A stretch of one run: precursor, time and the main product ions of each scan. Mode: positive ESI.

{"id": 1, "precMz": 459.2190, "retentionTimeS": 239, "productMz": [123.0412, 123.0808, 125.0555, 137.0572, 159.0918, 181.0849, 183.0626, 183.0918, 185.1038, 197.0779, 197.1032, 198.1151, 201.1019, 209.0781, 211.0897, 225.0736, 255.1159, 269.1374, 297.1367, 385.2011, 386.2070, 457.2560], "abundance": [29, 17, 11, 12, 15, 20, 18, 9, 11, 11, 12, 12, 11, 10, 11, 9, 23, 15, 11, 100, 29, 10]}

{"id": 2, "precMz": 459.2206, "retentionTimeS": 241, "productMz": [95.0480, 97.0650, 101.0597, 107.0857, 113.0581, 123.0392, 137.0562, 137.0961, 138.0629, 165.0496, 179.1057, 183.0929, 193.0820, 195.0976, 197.0788, 255.1198, 255.1474, 381.1883, 385.2054, 386.2044, 399.2102, 457.2564], "abundance": [9, 6, 6, 8, 6, 8, 10, 6, 6, 6, 11, 8, 7, 5, 20, 5, 8, 5, 100, 14, 5, 14]}

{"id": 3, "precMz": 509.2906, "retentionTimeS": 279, "productMz": [97.0631, 109.0635, 123.0395, 137.0945, 159.0912, 181.0831, 183.0918, 185.1051, 237.1066, 253.1308, 265.1029, 267.1203, 295.1491, 340.1768, 343.1924, 437.2335, 438.2370, 439.2420, 440.2595, 451.2595, 495.2760, 509.2926], "abundance": [11, 13, 18, 11, 16, 10, 11, 14, 11, 11, 11, 10, 11, 10, 15, 100, 31, 10, 16, 14, 12, 25]}

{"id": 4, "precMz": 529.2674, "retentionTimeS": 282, "productMz": [121.0634, 123.0401, 123.0815, 130.0643, 131.0671, 132.0773, 137.0572, 137.0940, 151.1104, 154.0577, 159.0900, 169.0846, 181.0823, 197.0757, 209.0737, 223.0946, 245.1198, 253.1383, 265.1495, 269.1375, 323.1531, 529.2695], "abundance": [9, 14, 6, 100, 6, 6, 10, 8, 6, 7, 6, 9, 6, 7, 6, 6, 6, 7, 6, 6, 7, 9]}

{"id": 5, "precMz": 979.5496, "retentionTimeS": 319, "productMz": [199.1071, 261.1241, 318.1796, 334.1767, 335.1782, 346.1745, 347.1738, 360.1917, 361.1919, 397.2459, 445.2448, 446.2486, 516.2851, 517.2853, 539.3162, 542.2963, 638.3909, 639.3923, 756.4315, 757.4318, 841.4867, 912.5157], "abundance": [28, 14, 15, 100, 19, 64, 15, 53, 11, 27, 91, 31, 26, 13, 13, 31, 38, 14, 13, 12, 16, 11]}

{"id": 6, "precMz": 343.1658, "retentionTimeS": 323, "productMz": [95.0851, 105.0685, 106.0640, 107.0675, 109.0648, 109.1031, 111.0800, 121.0989, 123.0818, 132.0437, 139.0720, 149.0934, 150.0542, 151.0581, 197.0765, 209.0769, 233.0444, 255.1177, 264.2680, 287.0528, 301.0664, 302.0758], "abundance": [7, 7, 68, 5, 4, 5, 5, 7, 11, 19, 9, 4, 100, 10, 5, 9, 6, 4, 5, 19, 8, 8]}

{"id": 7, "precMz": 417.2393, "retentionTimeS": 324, "productMz": [99.0445, 106.0633, 109.0623, 123.0430, 123.0811, 125.0200, 132.0441, 137.0581, 150.0543, 151.0558, 153.0879, 177.1621, 179.0648, 193.0824, 195.0992, 206.1160, 209.0784, 223.0908, 255.1196, 415.3078], "abundance": [4, 17, 4, 4, 3, 4, 6, 6, 100, 10, 3, 3, 3, 3, 3, 8, 5, 3, 3, 4]}

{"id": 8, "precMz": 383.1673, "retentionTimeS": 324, "productMz": [121.0603, 123.0429, 123.0782, 123.1139, 161.0603, 188.0457, 213.0883, 223.0917, 253.1173, 255.0997, 267.0995, 269.1508, 282.1250, 283.1689, 311.1641, 312.1669, 313.1703, 338.1514, 339.1575, 340.1624, 353.1740, 381.1700], "abundance": [3, 4, 3, 4, 4, 5, 3, 3, 5, 5, 7, 8, 5, 4, 100, 28, 5, 8, 28, 9, 15, 15]}

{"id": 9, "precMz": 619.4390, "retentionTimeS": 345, "productMz": [123.0410, 123.0794, 165.0501, 165.0873, 179.1065, 195.0972, 197.0760, 209.0800, 237.1122, 253.1051, 313.1637, 314.1600, 329.1548, 331.9483, 351.9684, 455.9851, 457.9809, 475.9949, 540.0022, 558.0175, 617.3560, 619.4385], "abundance": [3, 2, 1, 1, 2, 3, 2, 3, 2, 1, 1, 1, 3, 2, 1, 2, 1, 3, 8, 2, 1, 100]}

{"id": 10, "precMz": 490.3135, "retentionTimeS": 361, "productMz": [111.0776, 123.0402, 123.0780, 137.0581, 137.0979, 165.0939, 181.0817, 184.0667, 197.0772, 207.0670, 221.0779, 251.1265, 255.1211, 271.1185, 295.1156, 377.2367, 431.2760, 434.2543, 487.3618, 488.2997, 488.3621, 490.3152], "abundance": [4, 9, 10, 10, 5, 4, 6, 5, 6, 4, 4, 4, 6, 5, 4, 5, 6, 10, 36, 36, 24, 100]}

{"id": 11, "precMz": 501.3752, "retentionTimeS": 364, "productMz": [97.0625, 109.0988, 123.0410, 137.0571, 139.0742, 163.0721, 179.0680, 179.1045, 181.0802, 195.0970, 197.0786, 209.0738, 235.1312, 237.1070, 238.1079, 251.1437, 253.1078, 255.1177, 295.1477, 309.1668, 369.1892, 501.3748], "abundance": [6, 5, 22, 7, 5, 5, 5, 9, 15, 10, 10, 8, 9, 11, 5, 6, 5, 21, 7, 6, 11, 100]}

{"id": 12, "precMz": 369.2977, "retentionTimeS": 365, "productMz": [95.0837, 109.0637, 109.0989, 123.0413, 123.0794, 123.1179, 133.0602, 137.0618, 137.0960, 165.0512, 179.0659, 179.0997, 181.0837, 197.0797, 207.1007, 209.0791, 223.0946, 237.1072, 349.1272, 367.1646, 367.2116, 369.2981], "abundance": [4, 6, 6, 8, 10, 3, 3, 4, 6, 3, 5, 3, 6, 5, 4, 10, 3, 10, 3, 3, 3, 100]}

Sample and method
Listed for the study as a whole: Acremonium antarcticum, Acremonium blochii, Acremonium furcatum, Acremonium persicinum
Acquired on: impact HD
Preparation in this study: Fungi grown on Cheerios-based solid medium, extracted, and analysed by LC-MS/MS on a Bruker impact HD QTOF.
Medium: Cheerios-based medium
Material: fungal culture extract
Dataset: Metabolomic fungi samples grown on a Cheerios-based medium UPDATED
